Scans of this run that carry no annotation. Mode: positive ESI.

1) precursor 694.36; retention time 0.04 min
```
mz[380.88] = 2
mz[479.94] = 4
mz[481.41] = 5
mz[482.14] = 16
mz[483.03] = 3
mz[577.11] = 28
mz[578.11] = 13
mz[594.25] = 2
mz[595.08] = 82
mz[595.99] = 42
mz[622.08] = 11
mz[650.81] = 2
mz[676.15] = 2
mz[694.18] = 100
```

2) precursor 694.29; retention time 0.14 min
```
mz[480.18] = 5
mz[482.08] = 18
mz[483.09] = 4
mz[577.07] = 18
mz[578.10] = 10
mz[595.02] = 100
mz[596.00] = 22
mz[622.09] = 16
mz[623.02] = 4
mz[694.18] = 94
```

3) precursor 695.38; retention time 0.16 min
```
mz[458.87] = 2
mz[480.95] = 5
mz[482.01] = 10
mz[482.92] = 19
mz[484.12] = 3
mz[577.22] = 7
mz[578.16] = 27
mz[578.97] = 10
mz[595.14] = 10
mz[596.06] = 80
mz[596.85] = 34
mz[623.26] = 6
mz[695.18] = 100
```

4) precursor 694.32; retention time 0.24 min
```
mz[441.72] = 3
mz[480.14] = 6
mz[481.01] = 2
mz[482.03] = 20
mz[482.99] = 4
mz[577.12] = 36
mz[578.21] = 11
mz[595.00] = 96
mz[595.97] = 39
mz[622.13] = 10
mz[623.11] = 3
mz[647.94] = 2
mz[649.08] = 3
mz[694.15] = 100
```

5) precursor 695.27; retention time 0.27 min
```
mz[307.68] = 4
mz[479.80] = 3
mz[481.90] = 7
mz[483.05] = 15
mz[577.10] = 8
mz[577.97] = 25
mz[578.96] = 7
mz[595.03] = 36
mz[596.04] = 76
mz[597.04] = 12
mz[623.55] = 8
mz[693.63] = 9
mz[695.22] = 100
```

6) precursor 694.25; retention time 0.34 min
```
mz[380.90] = 2
mz[480.05] = 4
mz[482.05] = 23
mz[483.22] = 2
mz[577.08] = 43
mz[578.08] = 12
mz[594.14] = 2
mz[595.04] = 100
mz[596.08] = 31
mz[622.00] = 10
mz[623.08] = 2
mz[694.16] = 83
```

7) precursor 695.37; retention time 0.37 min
```
mz[340.93] = 2
mz[481.23] = 9
mz[482.09] = 10
mz[483.12] = 4
mz[484.16] = 7
mz[577.08] = 11
mz[578.18] = 20
mz[579.42] = 8
mz[594.93] = 12
mz[596.07] = 82
mz[596.99] = 12
mz[623.08] = 9
mz[624.15] = 3
mz[695.26] = 100
```

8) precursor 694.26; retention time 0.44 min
```
mz[380.85] = 2
mz[479.91] = 5
mz[480.62] = 2
mz[482.10] = 28
mz[483.21] = 7
mz[549.03] = 3
mz[577.02] = 48
mz[578.12] = 14
mz[595.08] = 85
mz[596.09] = 41
mz[622.10] = 13
mz[694.19] = 100
```

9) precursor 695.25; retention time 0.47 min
```
mz[482.06] = 9
mz[483.07] = 12
mz[577.24] = 19
mz[578.21] = 28
mz[579.13] = 5
mz[595.08] = 39
mz[596.06] = 68
mz[597.02] = 10
mz[622.19] = 5
mz[623.32] = 11
mz[695.28] = 100
```

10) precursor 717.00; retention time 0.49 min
```
mz[400.20] = 7
mz[407.28] = 7
mz[409.33] = 6
mz[421.40] = 4
mz[424.56] = 6
mz[524.70] = 3
mz[573.72] = 3
mz[574.91] = 3
mz[586.98] = 2
mz[649.11] = 9
mz[658.14] = 3
mz[671.19] = 25
mz[671.98] = 100
mz[717.16] = 13
```

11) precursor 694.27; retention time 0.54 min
```
mz[480.10] = 2
mz[482.01] = 14
mz[557.70] = 3
mz[577.11] = 27
mz[578.05] = 11
mz[595.00] = 100
mz[596.06] = 17
mz[622.20] = 7
mz[623.20] = 2
mz[694.24] = 78
```

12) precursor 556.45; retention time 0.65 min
```
mz[216.51] = 3
mz[294.61] = 2
mz[352.48] = 25
mz[362.39] = 5
mz[419.47] = 2
mz[420.52] = 100
mz[430.39] = 10
mz[488.47] = 15
```

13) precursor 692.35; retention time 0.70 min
```
mz[235.20] = 3
mz[420.53] = 3
mz[488.77] = 3
mz[556.39] = 4
mz[602.92] = 5
mz[624.10] = 3
mz[649.57] = 5
mz[654.16] = 3
mz[683.72] = 1
mz[686.14] = 5
mz[692.50] = 100
```

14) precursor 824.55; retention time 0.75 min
```
mz[720.01] = 7
mz[755.42] = 5
mz[756.11] = 5
mz[757.93] = 4
mz[761.62] = 7
mz[768.40] = 6
mz[772.88] = 7
mz[787.00] = 7
mz[789.60] = 16
mz[794.80] = 17
mz[801.11] = 21
mz[815.88] = 4
mz[824.22] = 100
mz[824.87] = 71
```

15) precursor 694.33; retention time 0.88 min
```
mz[344.97] = 5
mz[480.02] = 9
mz[482.08] = 33
mz[483.05] = 5
mz[552.09] = 8
mz[577.05] = 23
mz[578.12] = 11
mz[595.01] = 93
mz[596.10] = 52
mz[622.15] = 11
mz[646.55] = 3
mz[657.06] = 4
mz[680.95] = 14
mz[694.09] = 100
```

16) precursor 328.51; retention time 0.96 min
```
mz[176.93] = 6
mz[232.78] = 2
mz[282.81] = 10
mz[283.95] = 8
mz[286.49] = 5
mz[287.49] = 12
mz[290.80] = 5
mz[294.17] = 3
mz[303.87] = 1
mz[305.13] = 8
mz[320.09] = 1
mz[326.69] = 7
mz[328.37] = 100
```

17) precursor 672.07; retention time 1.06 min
```
mz[441.92] = 11
mz[445.01] = 9
mz[448.97] = 7
mz[459.56] = 4
mz[555.07] = 48
mz[572.93] = 100
mz[603.40] = 3
mz[604.17] = 4
mz[632.60] = 3
mz[654.11] = 11
mz[672.20] = 3
```

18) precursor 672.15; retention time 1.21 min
```
mz[245.84] = 3
mz[344.48] = 9
mz[346.00] = 24
mz[413.86] = 3
mz[444.94] = 100
mz[459.94] = 8
mz[554.88] = 73
mz[572.93] = 96
mz[573.54] = 6
mz[644.41] = 10
mz[672.22] = 4
```

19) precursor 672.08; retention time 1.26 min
```
mz[317.96] = 11
mz[373.02] = 2
mz[430.74] = 3
mz[439.18] = 2
mz[444.85] = 35
mz[459.94] = 6
mz[554.98] = 49
mz[570.76] = 4
mz[573.01] = 100
mz[644.40] = 2
mz[653.82] = 2
```

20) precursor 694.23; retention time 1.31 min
```
mz[236.61] = 3
mz[441.67] = 6
mz[480.00] = 15
mz[482.01] = 18
mz[577.01] = 52
mz[578.24] = 8
mz[595.01] = 100
mz[595.88] = 24
mz[622.11] = 12
mz[622.98] = 16
mz[694.12] = 98
```

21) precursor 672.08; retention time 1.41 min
```
mz[230.91] = 3
mz[245.98] = 3
mz[317.61] = 3
mz[372.99] = 2
mz[441.61] = 3
mz[445.00] = 56
mz[530.03] = 8
mz[555.05] = 40
mz[572.96] = 100
mz[644.28] = 3
mz[653.84] = 5
```

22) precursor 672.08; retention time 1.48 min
```
mz[227.71] = 3
mz[445.04] = 31
mz[459.90] = 9
mz[554.89] = 31
mz[572.91] = 100
mz[672.40] = 5
```

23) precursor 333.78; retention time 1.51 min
```
mz[255.60] = 100
mz[256.93] = 21
mz[292.36] = 7
mz[295.33] = 19
mz[296.14] = 16
mz[309.23] = 4
mz[314.85] = 2
mz[334.05] = 5
```

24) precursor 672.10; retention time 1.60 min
```
mz[340.88] = 3
mz[344.63] = 6
mz[388.34] = 2
mz[445.05] = 46
mz[512.17] = 2
mz[554.85] = 32
mz[572.96] = 100
mz[604.11] = 4
mz[643.72] = 5
```

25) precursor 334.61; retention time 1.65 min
```
mz[181.07] = 11
mz[203.20] = 11
mz[215.20] = 12
mz[236.56] = 12
mz[256.49] = 100
mz[296.44] = 15
mz[297.44] = 30
mz[306.10] = 14
mz[329.50] = 10
mz[334.86] = 5
```

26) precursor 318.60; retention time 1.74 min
```
mz[240.01] = 5
mz[240.66] = 98
mz[258.02] = 6
mz[280.05] = 11
mz[281.22] = 100
mz[282.28] = 2
```

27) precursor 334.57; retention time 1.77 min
```
mz[202.76] = 11
mz[256.54] = 100
mz[295.58] = 14
mz[297.56] = 13
mz[301.80] = 5
mz[306.32] = 20
mz[314.19] = 26
mz[328.89] = 14
mz[331.17] = 5
```

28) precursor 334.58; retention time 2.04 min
```
mz[219.48] = 10
mz[255.56] = 35
mz[256.73] = 100
mz[291.42] = 8
mz[295.33] = 16
mz[296.63] = 10
mz[297.25] = 77
mz[303.37] = 3
```

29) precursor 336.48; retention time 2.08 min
```
mz[255.69] = 5
mz[256.86] = 7
mz[257.65] = 10
mz[258.69] = 100
mz[297.30] = 40
mz[298.16] = 20
mz[299.31] = 29
mz[317.95] = 5
```

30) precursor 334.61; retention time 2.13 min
```
mz[254.61] = 12
mz[256.59] = 100
mz[296.31] = 15
mz[297.20] = 57
mz[334.24] = 3
```

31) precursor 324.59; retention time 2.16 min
```
mz[218.67] = 9
mz[240.00] = 5
mz[244.01] = 5
mz[245.63] = 61
mz[246.64] = 73
mz[260.78] = 9
mz[279.96] = 5
mz[284.87] = 15
mz[286.22] = 100
mz[287.16] = 29
mz[291.90] = 5
```

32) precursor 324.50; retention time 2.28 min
```
mz[175.69] = 6
mz[179.15] = 3
mz[204.05] = 4
mz[226.51] = 4
mz[244.57] = 7
mz[245.64] = 28
mz[246.67] = 99
mz[276.52] = 5
mz[282.15] = 21
mz[286.37] = 100
mz[287.22] = 37
mz[296.69] = 11
mz[305.79] = 7
mz[324.25] = 10
```

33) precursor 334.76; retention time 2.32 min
```
mz[254.10] = 2
mz[254.95] = 5
mz[255.96] = 5
mz[256.66] = 100
mz[292.91] = 3
mz[296.55] = 11
mz[297.35] = 11
mz[298.05] = 12
```

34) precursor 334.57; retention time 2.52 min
```
mz[175.62] = 13
mz[219.53] = 7
mz[255.61] = 8
mz[256.75] = 100
mz[296.90] = 13
mz[297.63] = 16
```

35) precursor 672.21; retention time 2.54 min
```
mz[345.66] = 2
mz[445.03] = 18
mz[529.80] = 4
mz[555.05] = 43
mz[572.36] = 4
mz[573.05] = 100
mz[586.99] = 5
mz[628.15] = 7
mz[654.04] = 4
```

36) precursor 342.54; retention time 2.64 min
```
mz[102.50] = 8
mz[263.98] = 29
mz[264.78] = 100
mz[268.25] = 4
mz[296.99] = 27
mz[304.90] = 14
```

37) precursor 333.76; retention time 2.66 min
```
mz[120.60] = 18
mz[204.78] = 5
mz[255.66] = 100
mz[289.71] = 26
mz[295.52] = 8
mz[296.52] = 6
```

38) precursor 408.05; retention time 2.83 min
```
mz[140.95] = 17
mz[316.41] = 7
mz[335.87] = 7
mz[339.62] = 5
mz[343.13] = 2
mz[347.34] = 2
mz[360.30] = 3
mz[370.17] = 4
mz[371.93] = 63
mz[385.84] = 2
mz[389.96] = 100
```

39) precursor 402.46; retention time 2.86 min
```
mz[324.64] = 10
mz[340.10] = 3
mz[340.93] = 7
mz[341.92] = 13
mz[364.61] = 34
mz[365.38] = 100
```

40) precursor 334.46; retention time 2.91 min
```
mz[243.09] = 8
mz[256.72] = 100
mz[280.45] = 9
mz[288.01] = 16
mz[297.22] = 26
mz[297.89] = 10
mz[298.86] = 22
```

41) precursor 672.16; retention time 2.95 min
```
mz[317.77] = 4
mz[344.60] = 8
mz[413.62] = 4
mz[442.05] = 7
mz[445.07] = 36
mz[455.05] = 5
mz[460.04] = 22
mz[530.13] = 15
mz[545.28] = 3
mz[555.02] = 60
mz[573.09] = 100
mz[627.74] = 8
mz[634.79] = 6
```

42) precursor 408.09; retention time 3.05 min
```
mz[309.12] = 10
mz[327.61] = 11
mz[329.70] = 23
mz[330.51] = 23
mz[346.05] = 3
mz[347.61] = 6
mz[357.88] = 17
mz[361.94] = 6
mz[363.61] = 7
mz[366.54] = 3
mz[370.45] = 9
mz[371.74] = 54
mz[390.03] = 100
mz[391.14] = 4
```

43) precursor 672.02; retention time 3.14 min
```
mz[214.77] = 2
mz[227.99] = 2
mz[431.06] = 5
mz[441.55] = 4
mz[444.97] = 16
mz[554.76] = 29
mz[573.02] = 100
mz[667.12] = 4
```

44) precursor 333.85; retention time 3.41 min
```
mz[212.64] = 6
mz[226.53] = 8
mz[229.54] = 5
mz[254.88] = 7
mz[255.75] = 100
mz[296.59] = 17
mz[297.47] = 3
mz[312.29] = 22
mz[314.95] = 17
mz[333.54] = 4
```

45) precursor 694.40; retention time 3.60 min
```
mz[453.02] = 11
mz[479.85] = 14
mz[481.92] = 14
mz[483.06] = 23
mz[555.12] = 5
mz[577.08] = 21
mz[578.20] = 19
mz[593.92] = 9
mz[594.98] = 94
mz[595.97] = 55
mz[608.07] = 3
mz[694.20] = 100
```

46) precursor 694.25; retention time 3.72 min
```
mz[341.15] = 7
mz[414.48] = 18
mz[479.94] = 8
mz[482.31] = 41
mz[483.12] = 8
mz[552.17] = 7
mz[577.19] = 38
mz[590.29] = 15
mz[594.88] = 100
mz[596.24] = 18
mz[598.88] = 7
mz[622.18] = 23
mz[686.07] = 11
mz[694.22] = 27
```

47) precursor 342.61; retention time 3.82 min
```
mz[264.35] = 100
mz[296.95] = 27
mz[297.88] = 8
mz[305.40] = 4
mz[311.30] = 28
mz[324.81] = 16
mz[336.82] = 5
```

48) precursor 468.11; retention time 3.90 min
```
mz[309.62] = 5
mz[322.97] = 2
mz[325.03] = 3
mz[334.84] = 3
mz[335.78] = 3
mz[340.81] = 3
mz[350.88] = 5
mz[353.07] = 8
mz[360.53] = 3
mz[368.94] = 26
mz[386.94] = 100
mz[388.09] = 30
mz[408.20] = 6
mz[449.81] = 4
```

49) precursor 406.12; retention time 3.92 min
```
mz[136.88] = 9
mz[139.73] = 10
mz[234.01] = 5
mz[256.50] = 4
mz[291.79] = 77
mz[292.85] = 14
mz[295.89] = 6
mz[306.93] = 11
mz[356.11] = 6
mz[367.30] = 6
mz[370.12] = 4
mz[388.05] = 100
mz[388.96] = 16
mz[406.18] = 7
```

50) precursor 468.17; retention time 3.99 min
```
mz[253.04] = 4
mz[272.86] = 5
mz[290.67] = 13
mz[305.02] = 6
mz[317.01] = 9
mz[334.86] = 5
mz[338.60] = 4
mz[352.59] = 4
mz[369.09] = 12
mz[369.86] = 23
mz[386.92] = 100
mz[387.78] = 25
mz[431.53] = 8
mz[449.94] = 8
```

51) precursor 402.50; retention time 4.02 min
```
mz[256.65] = 8
mz[275.82] = 4
mz[323.42] = 7
mz[324.55] = 13
mz[327.53] = 2
mz[339.00] = 11
mz[340.26] = 3
mz[342.32] = 4
mz[364.52] = 32
mz[365.37] = 100
mz[383.60] = 2
mz[402.10] = 15
```

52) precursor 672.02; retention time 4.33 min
```
mz[227.90] = 6
mz[345.73] = 6
mz[350.66] = 19
mz[444.94] = 18
mz[459.69] = 4
mz[554.97] = 40
mz[570.94] = 9
mz[572.94] = 100
mz[654.73] = 6
```

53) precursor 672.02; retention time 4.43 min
```
mz[430.71] = 5
mz[441.73] = 6
mz[445.04] = 32
mz[459.93] = 11
mz[530.20] = 7
mz[554.90] = 17
mz[572.99] = 100
mz[575.80] = 15
mz[599.23] = 4
mz[621.94] = 9
```

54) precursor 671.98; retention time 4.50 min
```
mz[346.04] = 9
mz[441.75] = 3
mz[445.03] = 29
mz[530.28] = 5
mz[554.94] = 28
mz[573.01] = 100
```

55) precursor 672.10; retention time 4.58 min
```
mz[227.75] = 9
mz[346.19] = 8
mz[416.43] = 4
mz[430.75] = 4
mz[441.99] = 12
mz[444.98] = 6
mz[459.53] = 3
mz[535.69] = 5
mz[555.04] = 38
mz[572.90] = 100
mz[652.76] = 3
```

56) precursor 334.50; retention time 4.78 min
```
mz[175.13] = 14
mz[206.32] = 28
mz[256.40] = 100
mz[278.60] = 20
mz[296.43] = 58
mz[297.20] = 24
mz[331.48] = 20
```

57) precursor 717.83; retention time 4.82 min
```
mz[554.92] = 5
mz[572.86] = 2
mz[672.02] = 100
mz[673.16] = 10
mz[678.15] = 14
```

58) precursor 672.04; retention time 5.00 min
```
mz[358.85] = 5
mz[441.97] = 18
mz[445.00] = 51
mz[459.89] = 16
mz[529.89] = 4
mz[554.86] = 48
mz[572.98] = 100
mz[607.99] = 10
mz[653.96] = 10
mz[666.09] = 10
```

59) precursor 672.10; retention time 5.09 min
```
mz[331.84] = 15
mz[346.28] = 8
mz[431.82] = 9
mz[444.96] = 20
mz[451.61] = 3
mz[530.35] = 11
mz[554.84] = 50
mz[573.01] = 100
mz[633.35] = 3
```

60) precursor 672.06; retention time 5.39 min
```
mz[345.98] = 5
mz[441.72] = 7
mz[445.02] = 38
mz[554.19] = 8
mz[554.93] = 54
mz[572.94] = 100
mz[615.40] = 5
```

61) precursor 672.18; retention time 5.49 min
```
mz[199.99] = 6
mz[344.61] = 7
mz[345.83] = 9
mz[441.88] = 9
mz[444.98] = 13
mz[459.89] = 7
mz[553.54] = 9
mz[555.13] = 56
mz[572.97] = 100
```

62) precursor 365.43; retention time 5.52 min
```
mz[324.75] = 25
mz[327.24] = 10
mz[328.57] = 15
mz[341.30] = 9
mz[363.29] = 8
mz[365.35] = 100
```

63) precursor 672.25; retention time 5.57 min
```
mz[228.12] = 25
mz[340.82] = 27
mz[345.79] = 13
mz[413.66] = 10
mz[442.09] = 3
mz[445.04] = 25
mz[460.00] = 4
mz[461.05] = 7
mz[527.89] = 2
mz[554.94] = 39
mz[572.99] = 100
mz[611.94] = 3
mz[620.17] = 29
mz[641.06] = 10
```

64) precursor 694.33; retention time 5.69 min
```
mz[479.98] = 8
mz[481.65] = 23
mz[482.38] = 11
mz[556.98] = 6
mz[576.65] = 2
mz[595.00] = 100
mz[596.12] = 24
mz[694.12] = 64
```

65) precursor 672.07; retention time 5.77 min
```
mz[345.99] = 9
mz[430.88] = 4
mz[441.98] = 4
mz[444.93] = 13
mz[459.71] = 8
mz[530.24] = 7
mz[554.80] = 43
mz[572.98] = 100
mz[587.18] = 6
mz[609.49] = 5
mz[643.06] = 2
```

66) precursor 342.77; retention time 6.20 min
```
mz[240.06] = 100
mz[250.84] = 11
mz[252.09] = 11
mz[264.07] = 5
mz[264.70] = 18
mz[288.35] = 7
mz[296.28] = 5
mz[305.03] = 5
mz[315.91] = 15
mz[324.90] = 16
mz[337.43] = 14
mz[342.42] = 2
```

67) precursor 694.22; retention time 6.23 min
```
mz[480.00] = 18
mz[480.99] = 8
mz[482.08] = 40
mz[482.83] = 4
mz[540.97] = 27
mz[551.87] = 12
mz[577.12] = 22
mz[595.21] = 51
mz[596.15] = 100
mz[622.15] = 4
mz[694.05] = 64
```

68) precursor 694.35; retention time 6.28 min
```
mz[359.11] = 7
mz[482.23] = 20
mz[552.10] = 4
mz[577.00] = 49
mz[578.28] = 14
mz[595.01] = 80
mz[595.88] = 13
mz[621.55] = 7
mz[623.00] = 3
mz[650.68] = 15
mz[694.33] = 100
```

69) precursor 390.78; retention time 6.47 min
```
mz[148.95] = 100
mz[166.74] = 57
mz[188.97] = 7
mz[260.05] = 15
mz[278.72] = 52
mz[311.80] = 4
mz[312.96] = 4
mz[353.55] = 9
mz[356.99] = 9
mz[357.79] = 17
mz[358.79] = 12
mz[372.26] = 24
```

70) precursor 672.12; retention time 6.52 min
```
mz[227.70] = 12
mz[373.39] = 3
mz[413.58] = 9
mz[445.08] = 25
mz[492.82] = 7
mz[540.11] = 4
mz[554.76] = 31
mz[573.02] = 100
mz[614.22] = 2
```

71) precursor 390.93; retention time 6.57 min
```
mz[121.02] = 18
mz[148.96] = 100
mz[166.70] = 70
mz[189.58] = 28
mz[260.24] = 20
mz[278.58] = 79
mz[291.08] = 12
mz[312.51] = 14
mz[328.29] = 13
mz[341.79] = 22
mz[352.54] = 13
mz[353.17] = 42
mz[358.87] = 13
mz[367.58] = 15
```

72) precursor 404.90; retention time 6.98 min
```
mz[187.99] = 26
mz[188.88] = 2
mz[341.76] = 2
mz[367.40] = 4
mz[372.86] = 100
mz[373.95] = 4
mz[388.05] = 11
```

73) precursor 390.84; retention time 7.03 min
```
mz[112.44] = 21
mz[148.93] = 47
mz[166.61] = 55
mz[189.52] = 42
mz[260.71] = 30
mz[263.72] = 8
mz[278.71] = 100
mz[311.91] = 30
mz[331.23] = 10
mz[344.62] = 8
mz[349.51] = 31
mz[353.65] = 16
mz[354.43] = 14
mz[371.45] = 17
```

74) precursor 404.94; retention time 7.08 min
```
mz[188.03] = 17
mz[345.82] = 3
mz[367.29] = 5
mz[372.81] = 100
mz[388.03] = 14
```

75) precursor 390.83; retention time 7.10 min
```
mz[149.10] = 100
mz[149.94] = 3
mz[166.70] = 39
mz[189.62] = 7
mz[254.76] = 4
mz[256.78] = 6
mz[258.94] = 15
mz[261.13] = 5
mz[278.76] = 44
mz[353.02] = 3
mz[354.43] = 34
mz[358.74] = 7
mz[372.72] = 21
mz[390.56] = 12
```

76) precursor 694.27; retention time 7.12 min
```
mz[479.79] = 8
mz[480.82] = 4
mz[482.04] = 35
mz[577.09] = 8
mz[578.07] = 10
mz[595.07] = 100
mz[595.98] = 34
mz[622.26] = 16
mz[694.03] = 69
```

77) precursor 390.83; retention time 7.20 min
```
mz[121.18] = 6
mz[142.94] = 29
mz[148.97] = 92
mz[166.71] = 100
mz[246.61] = 7
mz[260.09] = 18
mz[278.79] = 62
mz[308.45] = 9
mz[312.65] = 27
mz[335.40] = 53
mz[349.65] = 6
mz[353.63] = 12
mz[357.94] = 6
mz[372.60] = 6
```

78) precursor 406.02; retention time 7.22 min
```
mz[156.91] = 3
mz[188.01] = 25
mz[189.00] = 5
mz[197.02] = 3
mz[328.98] = 3
mz[341.54] = 5
mz[342.21] = 3
mz[344.93] = 8
mz[354.88] = 4
mz[355.93] = 4
mz[372.80] = 100
mz[373.75] = 67
mz[387.92] = 11
mz[388.99] = 3
```

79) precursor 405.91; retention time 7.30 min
```
mz[156.93] = 4
mz[157.82] = 11
mz[175.07] = 3
mz[187.88] = 35
mz[212.95] = 4
mz[218.81] = 4
mz[341.78] = 6
mz[355.24] = 2
mz[359.17] = 3
mz[369.24] = 5
mz[372.80] = 100
mz[373.87] = 39
mz[387.72] = 11
mz[405.67] = 3
```

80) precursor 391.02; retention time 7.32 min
```
mz[107.96] = 6
mz[112.31] = 9
mz[148.21] = 5
mz[148.95] = 100
mz[166.79] = 19
mz[258.90] = 9
mz[260.15] = 9
mz[278.72] = 59
mz[347.98] = 7
mz[349.60] = 4
mz[354.56] = 31
mz[372.07] = 4
mz[372.82] = 12
```

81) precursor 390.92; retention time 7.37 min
```
mz[148.92] = 47
mz[166.80] = 33
mz[277.83] = 4
mz[278.65] = 100
mz[288.97] = 8
mz[299.54] = 8
mz[312.97] = 11
mz[313.87] = 2
mz[353.18] = 23
mz[354.70] = 14
```

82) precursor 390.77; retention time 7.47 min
```
mz[129.20] = 8
mz[148.94] = 90
mz[166.65] = 39
mz[178.41] = 7
mz[189.51] = 15
mz[207.10] = 9
mz[278.59] = 100
mz[288.83] = 17
mz[290.49] = 5
mz[314.90] = 51
mz[352.61] = 40
mz[353.77] = 34
mz[367.40] = 9
mz[372.79] = 18
```

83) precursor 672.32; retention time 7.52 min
```
mz[227.98] = 5
mz[444.95] = 66
mz[554.78] = 20
mz[573.02] = 100
mz[654.00] = 3
```

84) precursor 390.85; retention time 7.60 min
```
mz[112.51] = 5
mz[149.05] = 100
mz[166.37] = 20
mz[224.87] = 5
mz[260.09] = 2
mz[266.11] = 3
mz[273.89] = 5
mz[276.16] = 3
mz[278.62] = 14
mz[331.03] = 4
mz[334.52] = 8
mz[353.78] = 11
mz[354.41] = 12
mz[362.24] = 10
```

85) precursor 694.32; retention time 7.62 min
```
mz[341.21] = 5
mz[480.08] = 9
mz[482.14] = 11
mz[548.51] = 7
mz[576.99] = 65
mz[578.31] = 10
mz[588.17] = 3
mz[595.02] = 100
mz[622.07] = 16
mz[647.78] = 5
mz[693.97] = 87
```

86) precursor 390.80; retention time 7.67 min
```
mz[148.89] = 72
mz[166.70] = 69
mz[189.61] = 12
mz[207.46] = 5
mz[245.98] = 8
mz[258.42] = 9
mz[260.17] = 20
mz[260.83] = 9
mz[278.64] = 100
mz[352.60] = 32
mz[354.13] = 32
mz[367.30] = 6
```

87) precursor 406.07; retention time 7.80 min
```
mz[153.14] = 19
mz[177.06] = 13
mz[221.81] = 12
mz[240.95] = 6
mz[256.89] = 15
mz[291.89] = 6
mz[306.58] = 7
mz[337.45] = 9
mz[356.03] = 23
mz[374.10] = 13
mz[388.02] = 100
mz[389.02] = 25
mz[390.87] = 7
mz[406.30] = 9
```

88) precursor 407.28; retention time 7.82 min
```
mz[128.77] = 10
mz[140.26] = 11
mz[161.11] = 9
mz[168.94] = 11
mz[223.19] = 7
mz[328.77] = 24
mz[329.70] = 12
mz[357.65] = 17
mz[369.35] = 7
mz[370.40] = 13
mz[387.99] = 93
mz[389.05] = 100
mz[390.15] = 28
mz[401.42] = 11
```

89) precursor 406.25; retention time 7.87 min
```
mz[134.06] = 9
mz[146.80] = 7
mz[169.00] = 7
mz[170.77] = 7
mz[188.21] = 10
mz[189.13] = 10
mz[206.87] = 12
mz[274.85] = 7
mz[342.74] = 22
mz[356.05] = 16
mz[368.18] = 7
mz[373.86] = 6
mz[387.91] = 100
mz[388.92] = 7
```

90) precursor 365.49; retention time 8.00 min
```
mz[286.61] = 19
mz[323.55] = 47
mz[324.74] = 28
mz[342.23] = 11
mz[365.32] = 100
```

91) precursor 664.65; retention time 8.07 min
```
mz[258.04] = 35
mz[260.04] = 16
mz[330.86] = 85
mz[332.54] = 100
mz[457.85] = 56
mz[462.75] = 3
mz[528.53] = 26
mz[562.96] = 57
mz[601.18] = 8
mz[618.66] = 21
```

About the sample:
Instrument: LCQ Classic
Preparation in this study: Cyanobacterial extracts fractionated into nine fractions by polarity; LC-MS/MS on an LCQ Classic.
Run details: run type: standard; material: barbamide
Project: Molecular networking as a dereplication strategy-Figure 3
Repository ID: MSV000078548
